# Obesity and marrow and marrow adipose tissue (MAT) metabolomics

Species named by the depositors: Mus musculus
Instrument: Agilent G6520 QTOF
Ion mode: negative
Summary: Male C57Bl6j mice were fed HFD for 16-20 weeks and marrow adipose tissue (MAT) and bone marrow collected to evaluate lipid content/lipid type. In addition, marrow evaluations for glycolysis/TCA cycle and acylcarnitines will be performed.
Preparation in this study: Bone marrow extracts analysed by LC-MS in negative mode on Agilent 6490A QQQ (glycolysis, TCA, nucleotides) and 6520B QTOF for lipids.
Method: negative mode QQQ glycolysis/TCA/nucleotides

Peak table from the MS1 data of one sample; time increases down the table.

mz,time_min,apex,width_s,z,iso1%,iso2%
995.142,19.77,4.7e3,29,1,35,29
687.074,19.77,4.5e3,3,-,-,-
703.046,19.77,3.6e3,3,-,-,-
963.193,19.77,3.1e3,4,1,39,-
1017.123,19.77,2.5e3,6,-,-,-
388.977,19.77,2.2e3,4,-,-,-
1001.151,19.77,2.1e3,3,-,-,-
470.980,19.77,1.7e3,5,-,-,-
763.069,19.77,1.7e3,5,-,-,-
1011.116,19.79,1.7e3,20,1,42,39
973.160,19.81,6.4e3,33,1,40,-
331.039,19.84,5.1e3,60,-,-,-
989.134,19.84,1.8e3,28,1,38,-
646.115,19.92,1.7e3,44,-,-,-
660.090,19.94,4.9e3,51,-,-,-
351.037,19.96,6.4e3,21,-,-,-
661.091,19.97,3.9e3,57,-,-,-
158.104,19.97,1.8e3,33,-,-,-
274.076,20.02,1.7e3,41,-,-,-
333.040,20.04,3.0e3,53,1,21,-
143.082,20.05,6.2e3,32,-,-,-
201.088,20.09,5.3e3,33,-,-,-
229.083,20.09,1.7e3,32,-,-,-
114.056,20.10,4.1e3,34,-,-,-
624.134,20.10,3.5e3,42,-,-,-
215.067,20.10,3.0e3,36,-,-,-
248.096,20.10,2.9e3,33,-,-,-
189.087,20.10,1.9e3,32,-,-,-
233.078,20.14,2.0e3,30,-,-,-
203.103,20.15,6.6e3,36,-,-,-
157.098,20.15,5.7e3,33,-,-,-
369.060,20.19,1.9e3,27,-,-,-
145.097,20.22,1.7e3,56,-,-,-
449.153,20.27,2.8e3,6,-,-,-
233.030,20.27,2.0e3,9,-,-,-
275.019,20.29,1.8e3,9,-,-,-
117.019,20.32,5.3e3,7,-,-,-
154.998,20.32,2.8e3,9,-,-,-
510.890,20.32,2.1e3,8,3,71,-
205.036,20.34,4.5e3,12,-,-,-
